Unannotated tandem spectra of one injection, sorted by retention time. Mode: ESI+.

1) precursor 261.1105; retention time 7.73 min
# Ion m/z	Intensity
261.109	999
139.073	25

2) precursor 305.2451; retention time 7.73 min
# Ion m/z	Intensity
176.066	999
142.080	835
303.264	759
229.155	733
137.089	708
263.111	569
303.230	531
206.181	405

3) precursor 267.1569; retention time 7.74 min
# Ion m/z	Intensity
267.158	999
265.255	169
248.239	106
209.127	93
230.163	93
163.145	74
248.204	74
247.214	58
265.232	55
247.249	38
265.037	36
136.119	25
264.877	19

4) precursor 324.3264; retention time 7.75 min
# Ion m/z	Intensity
324.326	999
265.263	142
283.267	81
284.302	71
284.268	62
177.161	38
181.165	38
95.085	37
247.244	37
135.123	35
149.137	34
266.254	32
125.099	31
171.136	29

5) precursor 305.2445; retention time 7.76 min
# Ion m/z	Intensity
191.103	999
266.263	666
191.072	509

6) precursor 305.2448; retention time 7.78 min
# Ion m/z	Intensity
305.240	999
303.139	51

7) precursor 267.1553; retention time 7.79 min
# Ion m/z	Intensity
267.155	999
85.099	141
147.127	139
131.088	137
247.233	118
94.063	101
181.120	97
141.154	91
249.253	91
209.113	72
265.247	49
131.161	48

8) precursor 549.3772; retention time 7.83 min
# Ion m/z	Intensity
337.103	999
547.356	538
338.079	170
532.363	152
547.236	148
413.299	141
95.085	134
511.384	129
338.105	123
211.100	120
95.059	118
226.165	111
262.176	109
105.070	107

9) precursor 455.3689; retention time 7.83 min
# Ion m/z	Intensity
453.358	999
257.129	988
216.187	977
269.036	885
437.348	874
229.143	840
263.256	818
125.101	795
452.384	795
179.178	761
161.130	749
95.092	681
237.217	670
269.222	659

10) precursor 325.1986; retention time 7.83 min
# Ion m/z	Intensity
265.241	999
121.104	778
268.254	747
209.113	705
247.140	694
185.131	673
231.204	652
265.107	641
213.185	631
198.180	568
323.232	568
306.256	515
283.248	484
251.147	452

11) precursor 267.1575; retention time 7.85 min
# Ion m/z	Intensity
267.155	999
249.144	175
265.132	137
233.186	127
169.156	122
265.236	109
263.290	51
166.079	41

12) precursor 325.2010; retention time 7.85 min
# Ion m/z	Intensity
325.197	999
323.183	187
192.186	160
295.120	111
287.184	107
187.137	103
265.259	101
283.205	99
185.152	95
212.096	88
284.272	76
258.145	58
321.168	51
283.258	37

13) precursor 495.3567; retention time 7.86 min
# Ion m/z	Intensity
495.354	999
295.218	449
493.336	443
493.357	356
149.142	211
217.151	192
147.117	186
453.289	178
198.135	164
381.257	164
277.201	161
227.131	159
385.324	159
261.225	156

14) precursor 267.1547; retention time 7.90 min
# Ion m/z	Intensity
267.155	999
249.134	85
265.070	85
265.143	38

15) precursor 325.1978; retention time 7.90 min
# Ion m/z	Intensity
247.230	999
269.138	784
111.010	720
93.074	709
123.118	709
160.088	623
291.191	526
292.140	516
156.134	505
255.231	473
323.150	473
307.192	419
203.148	387
111.115	376

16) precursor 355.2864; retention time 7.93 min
# Ion m/z	Intensity
355.285	999
331.303	310
163.160	121
332.293	117
333.322	107
222.057	101
332.311	101
235.136	93
256.178	93
312.306	87
319.292	87
225.973	83
331.239	79
166.164	75

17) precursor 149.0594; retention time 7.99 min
# Ion m/z	Intensity
149.063	999
149.044	423

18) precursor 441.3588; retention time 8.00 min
# Ion m/z	Intensity
441.358	999
425.352	177
439.321	165
423.317	124
325.273	99
297.267	98
229.190	97
425.319	94
135.079	92
253.191	92
159.071	91
439.430	91
174.132	89
233.074	86

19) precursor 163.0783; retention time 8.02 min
# Ion m/z	Intensity
163.076	999
106.038	152
105.017	117
114.084	31
154.923	31

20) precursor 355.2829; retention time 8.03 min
# Ion m/z	Intensity
355.283	999
353.309	299
331.307	284
313.284	247
332.264	247
331.264	143
332.309	143
353.280	138
336.308	133
186.163	130
222.047	117
211.098	109
353.174	101
131.094	99

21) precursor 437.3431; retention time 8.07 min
# Ion m/z	Intensity
437.346	999
133.092	42
435.359	38
282.199	37
162.126	35
317.203	33
173.140	32
435.303	32
151.034	31
367.268	30
279.225	30
281.186	29
419.328	27
255.219	27

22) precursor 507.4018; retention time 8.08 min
# Ion m/z	Intensity
507.395	999
505.352	992
481.370	231
95.088	120
365.285	116
149.133	112
93.072	110
464.357	104
213.157	101
505.278	100
211.087	98
187.130	94
195.133	88
81.035	87

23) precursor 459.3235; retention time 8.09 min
# Ion m/z	Intensity
459.327	999
457.353	248
439.365	96
303.225	62
297.267	56
225.205	49
287.204	46
97.102	44
241.169	44
295.279	43
441.376	41
127.115	40
236.093	38
221.146	37

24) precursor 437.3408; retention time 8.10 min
# Ion m/z	Intensity
437.344	999
121.081	159
421.357	157
187.118	109
282.195	109
177.123	108
422.378	108
254.120	95
275.264	95
137.115	94
102.134	92
233.200	86
215.113	85
369.294	83

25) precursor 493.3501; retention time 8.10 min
# Ion m/z	Intensity
493.351	999
154.063	213
231.198	205
266.178	205
337.261	199
161.099	191
491.365	163
445.080	160
237.106	157
475.409	154
491.304	154
475.360	146
171.143	143
247.209	138

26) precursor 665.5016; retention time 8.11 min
# Ion m/z	Intensity
665.497	999
663.480	370
663.447	233
351.261	112
507.381	103
649.522	90
369.224	89
295.226	85
533.321	83
647.481	79
227.132	78
365.135	77
662.446	75
366.125	70

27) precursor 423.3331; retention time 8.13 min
# Ion m/z	Intensity
421.352	999
267.174	763
215.178	752
405.347	720
312.146	688
248.134	634
421.298	612
107.085	601
294.111	591
185.130	559
421.238	559
363.266	537
164.132	526
198.984	516

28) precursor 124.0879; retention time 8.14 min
# Ion m/z	Intensity
124.087	999
124.041	133
123.092	93
124.111	82
123.075	48

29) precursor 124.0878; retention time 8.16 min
# Ion m/z	Intensity
124.088	999
107.042	17

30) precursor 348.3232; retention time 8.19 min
# Ion m/z	Intensity
346.290	999
111.039	532
83.934	146
206.064	80
258.856	80

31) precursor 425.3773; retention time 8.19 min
# Ion m/z	Intensity
143.068	999
407.370	855
97.069	820
125.062	704
245.225	670
189.154	641
423.314	618
267.269	606
180.985	601
225.168	589
173.096	560
271.245	531
423.177	485
159.115	445

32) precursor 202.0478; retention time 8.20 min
# Ion m/z	Intensity
202.051	999
174.115	108
179.004	87
184.136	84
183.109	68

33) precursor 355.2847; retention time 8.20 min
# Ion m/z	Intensity
355.286	999
331.300	642
331.264	186
353.267	186
349.314	173
338.346	149
177.034	132
313.277	130
332.244	130
103.059	116
133.083	113
170.063	113
196.077	113
336.338	100

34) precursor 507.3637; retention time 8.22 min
# Ion m/z	Intensity
507.369	999
505.378	73
251.121	47
240.238	42
151.081	41
229.146	41
195.105	37
182.871	32
277.217	31
189.109	30
277.192	30
186.098	28
338.283	28
313.257	27

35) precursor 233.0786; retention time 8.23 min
# Ion m/z	Intensity
233.077	999
233.040	103
233.204	60
232.985	41
233.018	36
233.122	29

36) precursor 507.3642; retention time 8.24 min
# Ion m/z	Intensity
507.366	999
505.373	58
505.322	44
109.061	40
241.241	40
235.205	38
337.096	33
472.387	33
192.129	32
477.334	31
195.091	29
504.408	29
196.168	28
211.126	28

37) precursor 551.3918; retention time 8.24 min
# Ion m/z	Intensity
551.392	999
549.386	284
549.342	143
227.125	91
269.144	85
395.248	83
446.450	83
241.220	76
163.120	74
291.125	73
418.297	73
123.118	70
215.109	68
233.184	68

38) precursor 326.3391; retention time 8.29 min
# Ion m/z	Intensity
326.339	999
256.263	280
89.065	94
284.290	90
269.139	79
111.055	73
215.174	73
324.187	70
257.075	44

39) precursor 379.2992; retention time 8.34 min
# Ion m/z	Intensity
98.985	999
153.161	266
333.182	242
135.112	225
239.149	215
116.983	172
116.993	158
319.286	141
196.118	138
221.234	121
173.787	67

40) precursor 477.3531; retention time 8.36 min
# Ion m/z	Intensity
201.171	999
223.117	999
461.340	954
325.252	923
143.106	908
209.112	908
475.380	908
93.056	817
233.053	757
312.267	742
178.104	636
223.055	605
321.228	575
304.236	545

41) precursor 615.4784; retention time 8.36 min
# Ion m/z	Intensity
613.458	999
455.366	996
597.472	826
359.251	765
217.141	559
285.210	534
615.470	501
97.095	439
313.271	410
597.439	403
613.378	400
313.234	387
427.372	374
455.307	355

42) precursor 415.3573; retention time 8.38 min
# Ion m/z	Intensity
415.359	999
413.267	892
413.372	68
379.332	55
398.367	51
413.470	50
161.090	48
175.114	43
413.344	43
261.189	41
105.068	38
169.095	38
397.354	37
117.073	36

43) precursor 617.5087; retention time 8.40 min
# Ion m/z	Intensity
617.510	999
615.466	104
319.226	73
599.488	50
125.032	48
365.197	47
519.416	45
333.269	44
600.512	44
615.420	44
321.222	41
413.346	39
321.239	37
343.210	36

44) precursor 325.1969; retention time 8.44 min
# Ion m/z	Intensity
325.198	999
256.273	185
321.721	145
175.808	37

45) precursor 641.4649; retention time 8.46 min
# Ion m/z	Intensity
213.113	999
385.219	999
623.441	614
227.133	608
313.277	453
469.359	436
337.105	343
157.094	338
621.440	326
368.214	310
385.182	307
367.203	298
481.390	298
467.364	281

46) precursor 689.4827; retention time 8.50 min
# Ion m/z	Intensity
689.480	999
687.500	238
319.216	210
687.450	181
573.382	179
574.390	121
559.356	121
573.335	98
349.192	90
447.275	86
501.361	81
233.180	77
671.471	71
261.225	66

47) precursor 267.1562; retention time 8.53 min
# Ion m/z	Intensity
267.155	999
249.151	115
123.083	96
220.273	96
153.144	95

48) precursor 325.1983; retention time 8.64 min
# Ion m/z	Intensity
325.195	999
102.069	239
256.267	235
309.262	190
270.281	183
116.114	180
97.093	159
308.151	149
101.988	142
323.154	66

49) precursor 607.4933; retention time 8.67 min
# Ion m/z	Intensity
313.274	999
353.231	868
607.485	778
467.358	749
591.492	536
589.502	424
468.380	421
351.264	381
277.228	322
241.198	304
605.452	288
109.098	256
259.202	245
198.119	224

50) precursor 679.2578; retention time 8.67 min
# Ion m/z	Intensity
365.138	999
337.105	405
366.138	233
677.438	134
663.458	112
338.098	105
399.236	97
677.515	91
676.511	88
425.248	83
661.476	82
662.476	79
507.371	68
664.441	66

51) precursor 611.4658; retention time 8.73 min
# Ion m/z	Intensity
423.357	999
424.363	220
591.497	157
424.340	129
233.184	82
313.258	79
423.293	75
592.513	75
353.255	72
425.347	69
353.275	69
241.190	68
162.109	58
314.245	58

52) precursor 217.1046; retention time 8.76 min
# Ion m/z	Intensity
161.143	999
174.128	440
215.108	186

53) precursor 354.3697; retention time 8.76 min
# Ion m/z	Intensity
354.371	999
352.323	209
284.314	155
352.356	101
345.837	64
339.887	62
217.078	59
293.219	56
284.264	55
329.308	29
326.844	25
352.145	17

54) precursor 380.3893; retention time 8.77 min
# Ion m/z	Intensity
380.388	999
98.983	914
105.071	303
239.147	237
156.141	229
117.045	202
133.105	198
378.288	179
240.154	163
257.223	163
362.369	152
184.167	140
363.318	140

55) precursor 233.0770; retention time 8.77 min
# Ion m/z	Intensity
233.080	999
199.384	170
178.357	145
204.127	142
93.190	70

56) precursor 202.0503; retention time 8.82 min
# Ion m/z	Intensity
202.048	999
86.025	78
161.075	67
130.115	52

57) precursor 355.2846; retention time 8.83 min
# Ion m/z	Intensity
353.276	999
284.275	578
353.224	434
295.151	337

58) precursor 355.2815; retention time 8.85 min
# Ion m/z	Intensity
338.330	999
97.101	874
310.315	874
173.049	791
277.173	749
335.367	728

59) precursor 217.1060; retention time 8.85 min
# Ion m/z	Intensity
217.109	999
188.083	249

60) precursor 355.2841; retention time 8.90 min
# Ion m/z	Intensity
355.283	999
223.033	94
284.307	61
199.137	54
353.357	54
221.236	34
345.089	27

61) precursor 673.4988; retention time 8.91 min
# Ion m/z	Intensity
673.500	999
671.501	219
335.207	137
671.427	71
412.365	64
574.371	62
255.205	53
559.412	51
209.088	49
205.121	47
194.127	45
251.157	45
336.226	44
639.549	43

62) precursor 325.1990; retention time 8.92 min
# Ion m/z	Intensity
243.148	999
323.188	959
98.988	819
162.141	819
289.136	819
293.279	819
268.117	799
323.345	420
321.207	400

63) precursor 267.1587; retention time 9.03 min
# Ion m/z	Intensity
267.159	999
167.050	147
175.099	119
249.148	115
155.138	82
190.082	74

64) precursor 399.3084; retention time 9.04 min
# Ion m/z	Intensity
399.308	999
231.050	149
190.178	125
253.253	125
200.143	95
379.384	79
397.281	79
397.126	75
397.210	61
321.202	52
307.319	50
195.147	28

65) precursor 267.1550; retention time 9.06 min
# Ion m/z	Intensity
267.155	999
209.111	114

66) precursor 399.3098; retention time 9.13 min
# Ion m/z	Intensity
399.305	999
163.078	141
327.138	139
129.131	116
397.231	106
111.080	93
161.134	64
285.236	46
277.849	41

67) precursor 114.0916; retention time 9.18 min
# Ion m/z	Intensity
114.092	999
114.076	450
114.050	253
113.068	216

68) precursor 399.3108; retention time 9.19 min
# Ion m/z	Intensity
399.307	999
95.084	241
125.139	209
163.113	209
272.133	180
255.111	170
223.203	154
381.332	145
283.115	141
240.129	138
243.163	122
397.254	119

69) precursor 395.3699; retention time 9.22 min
# Ion m/z	Intensity
244.212	999
203.117	878
285.269	878
159.122	867
297.281	806
105.069	794
255.202	782
280.263	746
354.363	662
378.329	662
133.095	638
269.230	638
376.387	602
355.348	578

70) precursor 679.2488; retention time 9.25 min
# Ion m/z	Intensity
365.135	999
337.107	535
366.141	253
338.105	131
676.522	97
677.510	83
395.249	75
365.053	67
676.455	65
173.157	59
337.051	57
383.238	40
227.199	37
337.004	37

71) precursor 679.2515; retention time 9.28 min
# Ion m/z	Intensity
365.135	999
337.101	400
366.139	266
365.088	121
677.528	113
338.111	108
676.518	79
261.204	64
425.254	59
676.458	58
365.028	54
367.151	53
175.135	51
421.262	50

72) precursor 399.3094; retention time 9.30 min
# Ion m/z	Intensity
399.308	999
396.367	102
200.105	98
397.063	98
249.263	96
258.190	67
397.316	63
357.381	39

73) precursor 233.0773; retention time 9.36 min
# Ion m/z	Intensity
233.077	999
175.105	145
228.032	98

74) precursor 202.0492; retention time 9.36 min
# Ion m/z	Intensity
202.051	999
103.088	61

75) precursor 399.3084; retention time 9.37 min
# Ion m/z	Intensity
399.308	999
397.339	516
97.100	148
217.198	134
337.092	113
397.274	105
175.123	43

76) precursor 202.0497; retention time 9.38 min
# Ion m/z	Intensity
202.050	999
184.100	205
156.034	111

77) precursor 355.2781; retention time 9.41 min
# Ion m/z	Intensity
261.186	999
95.086	699
307.172	666
279.226	616
261.112	533
353.255	349

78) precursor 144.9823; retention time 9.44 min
# Ion m/z	Intensity
144.980	999
121.963	620
103.941	97
119.943	72

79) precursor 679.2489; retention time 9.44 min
# Ion m/z	Intensity
365.140	999
337.100	571
338.112	324
366.137	240
677.527	143
423.270	93
337.023	81
677.462	76
507.396	73
367.153	68
255.230	61
424.268	59
395.172	54
664.483	50

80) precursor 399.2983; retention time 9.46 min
# Ion m/z	Intensity
397.344	999
379.308	356
97.101	335
105.036	315
397.435	246
128.125	150

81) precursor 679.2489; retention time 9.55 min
# Ion m/z	Intensity
365.138	999
337.103	627
366.147	200
677.544	125
338.086	116
677.484	91
338.122	89
189.165	73
366.117	73
423.281	67
423.312	66
255.240	64
229.181	58
239.115	58

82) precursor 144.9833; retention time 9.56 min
# Ion m/z	Intensity
121.963	999
144.985	882
124.119	153
122.967	119
123.970	79
131.934	65

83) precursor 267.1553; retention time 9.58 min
# Ion m/z	Intensity
121.103	999
230.981	483
239.147	449
166.102	438
249.146	303
195.122	180

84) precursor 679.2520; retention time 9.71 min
# Ion m/z	Intensity
365.133	999
337.104	415
366.137	125
338.116	88
337.213	66
364.981	59
341.306	55
307.252	49
677.548	49
149.108	47
243.102	46
365.024	45
646.457	42
367.162	41

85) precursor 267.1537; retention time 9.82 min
# Ion m/z	Intensity
267.154	999
155.113	211

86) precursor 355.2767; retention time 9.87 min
# Ion m/z	Intensity
208.130	999
291.255	729
189.054	608
245.094	283

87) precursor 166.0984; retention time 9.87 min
# Ion m/z	Intensity
166.095	999
97.061	311

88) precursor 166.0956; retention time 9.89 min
# Ion m/z	Intensity
166.094	999
125.072	321
124.082	313

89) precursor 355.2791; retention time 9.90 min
# Ion m/z	Intensity
355.281	999
90.982	148
223.060	75
226.955	66
264.180	44
352.216	42

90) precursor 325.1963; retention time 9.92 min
# Ion m/z	Intensity
325.200	999
323.208	220
181.084	173
285.092	141
278.887	138
158.959	118
281.217	97
283.142	38

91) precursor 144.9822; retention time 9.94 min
# Ion m/z	Intensity
121.967	999
144.981	939
131.963	97
103.957	87
122.968	37
138.986	34
123.960	32

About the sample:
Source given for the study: environmental samples
MS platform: maXis
Setting: semi-arid steppe facility
Method: reverse phase C18, positive ESI, maXis II
Treatment: cadaver decomposition
Material: soil swab near human cadaver
Title: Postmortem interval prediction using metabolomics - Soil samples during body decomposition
